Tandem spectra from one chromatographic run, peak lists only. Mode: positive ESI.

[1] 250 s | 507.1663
mz	Abundance
102.068	0.28
133.065	0.20
133.084	0.80
144.077	0.24
145.019	0.19
177.112	0.45
189.022	0.53
196.085	0.20
207.032	0.73
221.142	0.24
225.041	1.00
233.069	0.49
243.052	0.99
251.077	0.29
277.091	0.33
357.095	0.33
375.109	0.47
394.197	0.19

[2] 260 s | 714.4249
mz	Abundance
102.068	0.52
117.089	0.25
124.083	0.22
133.085	0.63
134.091	0.20
144.075	0.58
146.093	0.42
166.090	0.40
168.109	0.24
177.111	1.00
189.044	0.29
221.140	0.32
233.075	0.27
251.080	0.22
276.155	0.20
498.939	0.17
512.626	0.17
714.420	0.22

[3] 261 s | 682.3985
mz	Abundance
102.068	0.57
124.080	0.42
133.086	1.00
144.077	0.61
146.093	0.30
166.090	0.91
168.106	0.22
177.113	0.73
188.103	0.30
190.118	0.29
199.098	0.22
210.116	0.36
221.138	0.21
233.783	0.22
254.142	0.27
375.196	0.22
525.294	0.25
679.539	0.27

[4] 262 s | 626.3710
mz	Abundance
102.067	0.20
124.080	0.13
133.087	0.40
144.076	0.22
146.092	0.32
166.088	0.13
177.112	0.31
188.103	0.15
190.117	0.07
210.114	0.06
232.129	0.07
262.126	0.08
477.992	0.08
478.993	0.07
525.288	0.07
541.008	0.22
623.032	1.00
624.033	0.36

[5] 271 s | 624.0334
mz	Abundance
393.970	0.04
455.987	0.04
475.993	0.03
477.988	0.06
540.006	0.16
558.017	0.04
622.030	1.00

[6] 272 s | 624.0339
mz	Abundance
393.970	0.04
455.987	0.03
477.989	0.06
540.006	0.14
558.018	0.05
622.030	1.00
624.032	0.03

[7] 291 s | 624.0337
mz	Abundance
393.970	0.03
455.986	0.03
475.993	0.03
477.988	0.05
540.005	0.17
558.015	0.05
622.030	1.00
624.033	0.03

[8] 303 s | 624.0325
mz	Abundance
393.971	0.04
455.987	0.03
475.992	0.04
477.989	0.06
540.007	0.18
558.016	0.05
622.031	1.00

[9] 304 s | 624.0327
mz	Abundance
393.971	0.04
455.986	0.03
475.993	0.04
477.989	0.07
540.006	0.15
558.017	0.05
622.030	1.00
624.034	0.03

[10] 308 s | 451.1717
mz	Abundance
133.065	0.22
134.068	0.14
148.970	0.12
151.020	0.11
151.154	0.11
154.941	0.11
163.013	0.32
187.050	0.10
227.042	0.15
247.943	0.11
306.987	0.11
337.023	1.00
338.025	0.14
339.032	0.10
356.031	0.13
393.085	0.46
394.090	0.37
451.170	0.96

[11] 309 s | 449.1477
mz	Abundance
98.985	0.10
103.050	0.14
105.077	0.11
129.052	0.11
133.064	1.00
134.070	0.11
141.076	0.09
157.943	0.10
174.140	0.09
175.013	0.10
189.021	0.11
210.905	0.09
227.048	0.10
254.987	0.10
337.023	0.71
343.134	0.09
393.083	0.50
394.086	0.25

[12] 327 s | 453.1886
mz	Abundance
121.070	0.04
133.062	0.16
135.083	0.07
221.039	0.04
225.042	0.05
267.929	0.04
292.949	0.04
301.160	0.04
303.115	0.05
315.173	0.04
316.102	0.04
319.111	0.06
333.217	0.04
344.821	0.04
351.017	0.04
359.241	0.05
365.877	0.04
453.187	1.00

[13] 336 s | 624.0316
mz	Abundance
455.986	0.04
475.991	0.03
477.987	0.05
540.004	0.15
558.014	0.05
622.028	1.00
624.029	0.03

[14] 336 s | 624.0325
mz	Abundance
393.969	0.04
455.987	0.04
475.992	0.04
477.989	0.05
540.006	0.13
558.016	0.05
622.029	1.00

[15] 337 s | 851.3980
mz	Abundance
240.180	0.06
282.183	0.07
320.918	0.06
363.057	0.08
434.415	0.06
437.192	1.00
437.327	0.10
438.193	0.38
439.035	0.06
439.189	0.07
500.812	0.06
540.920	0.06
541.235	0.06
616.436	0.06
622.017	0.11
625.004	0.08
702.944	0.06
796.642	0.08

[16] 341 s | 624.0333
mz	Abundance
393.970	0.04
455.987	0.04
475.994	0.04
477.989	0.06
540.006	0.14
558.017	0.05
622.031	1.00

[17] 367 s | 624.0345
mz	Abundance
393.971	0.05
475.991	0.03
477.989	0.07
540.006	0.12
558.017	0.05
622.029	1.00
624.034	0.03

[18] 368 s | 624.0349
mz	Abundance
393.970	0.03
475.992	0.03
477.989	0.06
540.006	0.16
558.016	0.05
622.030	1.00
624.033	0.03

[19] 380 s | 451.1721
mz	Abundance
124.017	0.14
125.001	0.09
132.088	0.09
138.982	0.09
189.021	0.10
225.036	0.09
280.254	0.10
294.902	0.09
298.122	0.12
309.027	0.09
311.259	0.43
321.964	0.09
341.241	0.13
343.901	0.09
361.273	0.12
386.018	0.10
413.275	0.10
451.172	1.00

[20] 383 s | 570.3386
mz	Abundance
104.104	0.21
125.000	0.10
139.891	0.07
155.109	0.06
166.064	0.08
184.072	1.00
210.088	0.07
222.085	0.11
229.066	0.07
239.093	0.13
256.098	0.09
296.042	0.06
299.112	0.09
312.123	0.06
329.896	0.06
340.148	0.06
489.180	0.06
515.766	0.07

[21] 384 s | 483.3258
mz	Abundance
95.086	0.05
98.986	0.05
104.107	0.33
124.998	0.08
151.144	0.06
162.956	0.05
166.060	0.06
167.100	0.05
184.073	1.00
185.075	0.12
249.927	0.05
258.110	0.05
299.255	0.09
300.252	0.07
447.070	0.05
464.314	0.09
465.311	0.08
483.327	0.06

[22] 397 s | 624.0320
mz	Abundance
393.969	0.04
455.985	0.03
475.992	0.03
477.987	0.05
540.004	0.11
558.015	0.05
622.029	1.00

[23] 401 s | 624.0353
mz	Abundance
393.969	0.03
477.990	0.05
540.007	0.11
558.016	0.05
622.030	1.00

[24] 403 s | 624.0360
mz	Abundance
393.970	0.03
475.994	0.04
477.989	0.06
540.006	0.12
558.016	0.06
622.031	1.00
624.035	0.03

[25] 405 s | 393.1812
mz	Abundance
104.112	0.05
110.109	0.04
120.983	0.04
149.021	0.10
170.016	0.04
172.964	0.05
175.067	0.04
175.151	0.05
186.972	0.04
205.984	0.04
213.989	0.04
275.099	0.05
293.974	0.04
311.201	0.04
314.069	0.04
327.953	0.06
382.127	0.04
393.180	1.00

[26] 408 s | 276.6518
mz	Abundance
104.105	0.18
112.990	0.30
118.921	0.44
136.931	0.32
154.943	0.14
158.037	0.18
162.946	0.54
166.062	0.22
167.021	0.12
180.957	0.62
184.073	1.00
185.080	0.18
192.958	0.21
198.968	0.21
210.968	0.38
212.946	0.12
236.983	0.14
244.023	0.19

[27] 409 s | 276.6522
mz	Abundance
104.107	0.31
112.992	0.60
124.998	0.22
136.929	0.52
154.941	0.32
162.950	0.44
163.012	0.20
179.979	0.19
180.955	0.18
184.072	1.00
191.091	0.16
192.961	0.32
194.944	0.15
198.969	0.19
210.967	0.24
224.110	0.16
231.961	0.17
258.035	0.18

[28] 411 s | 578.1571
mz	Abundance
104.105	1.00
112.987	0.37
158.040	0.59
162.948	0.33
169.052	0.31
184.070	0.81
198.970	0.43
210.966	0.45
240.028	0.46
254.992	0.35
314.064	0.34
331.215	0.30
449.187	0.34
467.212	0.46
475.209	0.40
478.266	0.38
478.324	0.81
496.281	0.54

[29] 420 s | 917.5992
mz	Abundance
216.063	0.09
266.285	0.17
284.299	0.08
285.297	0.08
308.293	0.07
339.288	1.00
340.293	0.25
340.864	0.06
419.255	0.11
420.288	0.11
438.296	0.62
439.300	0.13
462.295	0.27
463.303	0.23
480.306	0.84
481.314	0.27
482.310	0.08
482.359	0.08

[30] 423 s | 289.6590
mz	Abundance
102.090	0.29
104.107	0.69
112.989	0.45
118.920	0.52
124.998	0.63
136.930	0.31
154.940	0.30
162.948	0.30
184.072	1.00
192.959	0.32
196.927	0.29
216.978	0.26
233.920	0.39
240.099	0.42
256.005	0.56
258.002	0.34
272.992	0.29
274.988	0.30

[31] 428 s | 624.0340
mz	Abundance
393.970	0.04
475.992	0.04
477.988	0.05
540.006	0.13
558.015	0.05
622.029	1.00

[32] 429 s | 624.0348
mz	Abundance
393.970	0.04
455.990	0.03
475.995	0.03
477.990	0.05
540.007	0.15
558.017	0.05
622.031	1.00

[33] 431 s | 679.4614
mz	Abundance
104.109	0.09
154.936	0.08
162.954	0.08
184.076	0.19
242.196	0.07
258.966	0.07
294.194	0.10
314.075	0.07
325.007	0.09
361.131	0.10
380.129	0.09
483.157	0.08
544.338	0.09
561.050	0.08
569.468	0.08
602.021	0.10
638.160	0.09
679.461	1.00

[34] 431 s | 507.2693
mz	Abundance
104.108	0.28
125.001	0.09
166.061	0.03
184.074	1.00
195.003	0.04
492.341	0.05
507.264	0.03

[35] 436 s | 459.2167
mz	Abundance
115.961	0.55
123.039	0.56
136.932	1.00
155.119	0.58
172.950	0.85
207.118	0.56
214.938	0.64
239.936	0.66
244.919	0.62
244.941	0.60
251.993	0.57
255.146	0.62
269.890	0.53
318.968	0.74
361.224	0.57
364.872	0.66
420.667	0.62
459.218	0.62

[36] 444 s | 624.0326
mz	Abundance
393.969	0.04
477.988	0.06
540.005	0.14
558.016	0.04
622.029	1.00
624.033	0.03

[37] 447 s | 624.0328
mz	Abundance
393.970	0.03
475.992	0.03
477.989	0.06
540.005	0.13
558.014	0.05
622.029	1.00

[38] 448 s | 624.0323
mz	Abundance
393.970	0.04
455.985	0.03
475.993	0.03
477.987	0.05
540.004	0.14
558.013	0.04
622.028	1.00

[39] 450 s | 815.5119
mz	Abundance
184.075	0.18
188.103	0.06
207.996	0.05
333.267	0.05
399.077	0.06
411.000	0.06
441.320	0.06
448.848	0.07
513.045	0.06
519.003	0.06
567.275	0.05
619.791	0.05
631.592	0.06
649.536	0.07
693.521	0.09
713.432	0.06
744.976	0.05
815.514	1.00

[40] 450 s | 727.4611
mz	Abundance
104.112	0.04
184.075	0.11
199.095	0.04
227.115	0.06
264.775	0.04
383.245	0.06
419.007	0.05
425.083	0.05
428.149	0.04
443.966	0.06
449.249	0.04
472.571	0.04
534.607	0.06
568.774	0.04
602.439	0.04
633.346	0.05
697.726	0.04
727.460	1.00

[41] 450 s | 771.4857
mz	Abundance
121.065	0.04
201.127	0.05
333.900	0.04
356.677	0.05
371.168	0.05
375.243	0.04
407.249	0.04
415.268	0.04
448.987	0.05
504.685	0.07
510.357	0.04
551.301	0.04
602.039	0.05
684.974	0.05
695.583	0.05
709.493	0.04
714.165	0.05
771.485	1.00

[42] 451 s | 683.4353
mz	Abundance
184.073	0.06
188.067	0.03
213.116	0.03
255.162	0.03
272.963	0.03
292.966	0.03
303.150	0.03
340.111	0.03
379.214	0.03
434.839	0.03
481.343	0.03
539.746	0.03
558.033	0.03
580.271	0.03
598.321	0.03
622.034	0.03
655.398	0.03
683.434	1.00

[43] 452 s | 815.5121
mz	Abundance
184.073	0.26
208.002	0.07
233.169	0.08
242.155	0.06
295.168	0.06
353.943	0.08
419.185	0.07
435.250	0.06
456.045	0.08
477.217	0.06
489.750	0.09
543.266	0.07
554.709	0.06
607.222	0.07
622.048	0.09
633.838	0.06
686.565	0.06
815.514	1.00

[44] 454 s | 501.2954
mz	Abundance
95.084	0.09
136.930	0.10
154.942	0.08
164.010	0.09
194.998	0.13
210.967	0.21
228.983	0.08
270.919	0.08
290.934	0.15
308.945	0.09
341.303	0.54
364.964	0.11
381.291	0.12
443.249	0.19
461.263	1.00
462.259	0.08
477.225	0.16
495.237	0.13

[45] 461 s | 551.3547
mz	Abundance
95.087	0.01
111.041	0.01
139.069	0.01
155.067	0.01
156.076	0.01
184.073	0.16
185.078	0.01
199.094	0.01
207.997	0.01
303.143	0.01
341.308	0.02
342.305	0.01
370.286	0.01
425.215	0.01
461.271	0.01
465.243	0.02
547.843	0.01
551.355	1.00

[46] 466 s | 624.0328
mz	Abundance
393.970	0.03
415.970	0.04
455.987	0.04
475.992	0.04
477.988	0.07
540.005	0.16
558.016	0.05
622.029	1.00

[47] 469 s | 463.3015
mz	Abundance
155.008	0.06
294.314	1.00
295.317	0.06
312.324	0.33
392.291	0.07
448.317	0.08
463.301	0.17

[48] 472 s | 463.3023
mz	Abundance
98.987	0.05
155.011	0.12
156.077	0.05
171.064	0.03
268.301	0.03
294.315	1.00
295.321	0.09
312.326	0.28
363.418	0.03
392.289	0.10
448.317	0.05
463.302	0.81

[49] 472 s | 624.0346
mz	Abundance
393.971	0.04
455.985	0.03
475.994	0.03
477.989	0.06
540.007	0.12
558.017	0.06
622.031	1.00

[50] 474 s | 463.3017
mz	Abundance
108.014	0.05
127.036	0.04
155.011	0.08
168.963	0.04
191.070	0.04
199.092	0.04
231.055	0.04
250.948	0.04
293.954	0.04
294.314	1.00
295.318	0.10
312.325	0.36
338.157	0.04
343.997	0.04
392.288	0.14
394.794	0.04
448.319	0.13
463.302	0.78

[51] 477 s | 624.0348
mz	Abundance
393.970	0.04
455.987	0.03
475.993	0.04
477.989	0.07
540.006	0.16
558.017	0.05
622.030	1.00

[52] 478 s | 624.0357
mz	Abundance
393.972	0.03
455.988	0.04
475.992	0.04
477.990	0.06
540.006	0.16
558.016	0.06
622.030	1.00
624.037	0.03

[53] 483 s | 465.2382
mz	Abundance
123.042	0.06
203.989	0.08
248.985	0.06
253.883	0.06
260.171	0.07
264.960	0.06
294.314	0.21
309.124	0.13
325.872	0.08
336.320	0.06
339.297	0.06
381.896	0.07
389.805	0.06
390.387	0.07
409.178	0.26
410.178	0.11
463.311	0.15
465.239	1.00

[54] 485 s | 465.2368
mz	Abundance
107.971	0.12
130.951	0.13
135.115	0.12
141.962	0.16
150.946	0.18
219.883	0.13
294.316	0.31
336.133	0.12
337.178	0.17
340.019	0.13
360.246	0.12
364.998	0.12
373.165	0.12
380.843	0.13
409.178	0.13
463.216	0.12
463.300	0.16
465.236	1.00

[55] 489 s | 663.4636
mz	Abundance
119.085	0.08
140.915	0.08
151.012	0.08
151.071	0.08
184.072	0.54
258.959	0.08
324.168	0.08
329.659	0.11
363.228	0.08
387.157	0.08
395.230	0.09
480.347	0.10
497.052	0.09
509.167	0.10
516.350	0.09
520.633	0.08
593.306	0.08
663.466	1.00

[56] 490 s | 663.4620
mz	Abundance
146.979	0.10
184.075	0.18
232.173	0.07
299.098	0.07
352.793	0.07
400.186	0.07
404.181	0.08
502.278	0.08
519.574	0.08
522.272	0.08
535.462	0.07
547.117	0.07
550.842	0.07
558.017	0.08
577.640	0.08
578.310	0.07
602.020	0.07
663.465	1.00

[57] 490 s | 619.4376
mz	Abundance
125.991	0.09
184.071	0.07
269.932	0.08
289.940	0.14
331.951	0.12
351.960	0.08
353.952	0.07
393.968	0.19
413.974	0.18
415.972	0.16
455.987	0.14
457.980	0.09
475.994	0.29
477.988	0.33
540.004	1.00
541.005	0.13
558.016	0.29
619.438	0.21

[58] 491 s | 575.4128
mz	Abundance
164.982	0.09
175.042	0.10
181.027	0.10
184.078	0.12
185.136	0.10
246.957	0.08
259.003	0.11
334.194	0.08
351.885	0.07
391.976	0.09
419.928	0.09
440.437	0.08
442.336	0.07
472.125	0.07
494.016	0.09
506.385	0.07
555.228	0.10
575.412	1.00

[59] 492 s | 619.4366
mz	Abundance
184.073	0.06
269.935	0.07
289.943	0.07
309.953	0.06
331.953	0.12
351.960	0.11
353.954	0.08
393.969	0.25
413.974	0.12
415.974	0.15
455.989	0.17
457.984	0.07
475.992	0.24
477.988	0.33
540.005	1.00
541.009	0.08
558.015	0.34
619.438	0.19

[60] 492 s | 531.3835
mz	Abundance
97.100	0.12
111.084	0.10
143.085	0.08
165.039	0.10
171.008	0.09
183.982	0.11
194.999	0.13
225.983	0.10
326.889	0.09
335.272	0.10
355.430	0.09
368.978	0.11
426.853	0.12
463.225	0.10
471.207	0.11
475.217	0.10
489.231	0.14
531.384	1.00

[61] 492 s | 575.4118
mz	Abundance
133.080	0.05
173.917	0.05
181.089	0.06
184.070	0.05
194.930	0.05
305.100	0.05
328.860	0.06
337.199	0.05
356.850	0.06
386.319	0.05
394.217	0.05
403.870	0.05
422.874	0.05
476.242	0.06
491.221	0.05
503.827	0.05
558.013	0.05
575.413	1.00

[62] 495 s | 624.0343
mz	Abundance
393.971	0.04
475.993	0.03
477.988	0.05
540.006	0.12
558.015	0.04
622.030	1.00

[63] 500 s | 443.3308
mz	Abundance
106.109	0.08
126.991	0.08
136.929	0.08
163.012	0.08
180.928	0.08
184.087	0.11
228.981	0.10
230.995	0.11
232.931	0.11
240.025	0.08
264.887	0.08
373.187	0.08
373.227	0.12
397.948	0.08
420.948	0.08
430.082	0.08
441.365	0.08
443.330	1.00

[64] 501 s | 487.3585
mz	Abundance
150.946	0.12
168.957	0.11
186.969	0.09
206.929	0.09
208.952	0.11
210.962	0.13
221.044	0.12
221.885	0.12
225.027	0.09
226.977	0.10
243.119	0.08
257.980	0.08
271.937	0.13
303.177	0.11
328.088	0.09
346.401	0.09
401.115	0.14
487.358	1.00

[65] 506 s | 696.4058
mz	Abundance
143.107	0.13
171.102	0.13
172.106	0.17
184.076	0.21
194.122	0.17
227.131	0.13
258.128	0.17
341.300	0.16
352.301	0.17
354.302	0.13
355.310	0.18
447.778	0.12
511.396	1.00
512.401	0.36
515.367	0.20
516.374	0.14
538.318	0.14
639.350	0.14

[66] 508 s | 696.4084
mz	Abundance
125.094	0.17
166.083	0.09
184.074	1.00
185.078	0.14
260.174	0.08
283.693	0.09
323.387	0.08
332.084	0.09
366.882	0.08
371.973	0.09
439.233	0.09
492.903	0.10
502.609	0.09
511.399	0.27
512.407	0.17
515.365	0.27
608.050	0.09
694.464	0.25

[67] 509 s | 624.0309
mz	Abundance
393.968	0.03
475.992	0.03
477.987	0.06
540.004	0.15
558.015	0.05
622.028	1.00
624.031	0.03

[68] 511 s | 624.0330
mz	Abundance
393.970	0.03
413.978	0.03
455.987	0.03
475.993	0.04
477.989	0.06
540.005	0.14
558.016	0.05
622.030	1.00
624.033	0.03

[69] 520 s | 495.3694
mz	Abundance
104.110	0.12
155.008	0.12
247.223	0.12
267.164	0.28
285.172	0.20
286.176	0.13
303.183	0.29
321.197	0.15
322.346	1.00
323.349	0.36
324.351	0.12
326.214	0.12
340.104	0.12
340.354	0.54
341.357	0.26
433.134	0.13
476.349	0.18
477.366	0.13

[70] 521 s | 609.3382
mz	Abundance
178.974	0.09
184.078	0.09
202.125	0.10
212.004	0.08
225.044	0.09
284.870	0.09
298.049	0.09
305.997	0.13
357.184	0.09
359.188	0.10
393.040	0.11
523.620	0.10
540.027	0.11
570.402	0.10
575.566	0.11
579.224	0.11
605.559	0.09
609.339	1.00

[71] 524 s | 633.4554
mz	Abundance
121.100	0.07
138.132	0.08
162.951	0.06
184.077	0.06
200.115	0.06
205.092	0.06
206.062	0.07
233.010	0.06
341.173	0.11
352.128	0.08
444.162	0.08
449.480	0.08
474.372	0.06
480.093	0.06
480.669	0.06
482.906	0.08
569.618	0.06
633.454	1.00

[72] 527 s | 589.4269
mz	Abundance
137.077	0.07
152.105	0.05
159.068	0.06
175.013	0.06
222.149	0.06
238.975	0.07
311.948	0.06
320.883	0.06
324.895	0.05
339.168	0.07
344.821	0.05
349.423	0.06
402.695	0.07
417.851	0.06
437.848	0.07
455.998	0.06
482.509	0.06
589.430	1.00

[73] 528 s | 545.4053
mz	Abundance
118.002	0.09
133.066	0.08
134.069	0.07
152.154	0.10
194.947	0.13
246.979	0.10
250.951	0.09
251.958	0.08
308.345	0.08
316.817	0.09
337.671	0.08
342.184	0.08
356.129	0.09
385.924	0.07
452.342	0.08
457.159	0.08
481.975	0.07
545.399	1.00

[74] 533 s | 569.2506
mz	Abundance
110.111	0.16
161.006	0.09
189.174	0.13
233.123	0.10
239.030	0.14
241.121	0.10
263.137	0.09
289.968	0.12
382.882	0.11
420.997	0.09
425.804	0.11
435.182	0.12
442.021	0.11
447.196	0.09
464.883	0.11
473.202	0.10
522.709	0.09
569.248	1.00

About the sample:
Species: Homo sapiens
Acquired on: maXis
Study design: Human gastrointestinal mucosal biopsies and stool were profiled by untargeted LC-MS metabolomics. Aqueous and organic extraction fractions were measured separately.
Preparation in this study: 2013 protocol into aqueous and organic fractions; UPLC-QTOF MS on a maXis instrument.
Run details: method: organic extract, maXis; material: gastrointestinal mucosal biopsy or stool
Data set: Human dataset
Tags: Human, Gastrointestinal tract
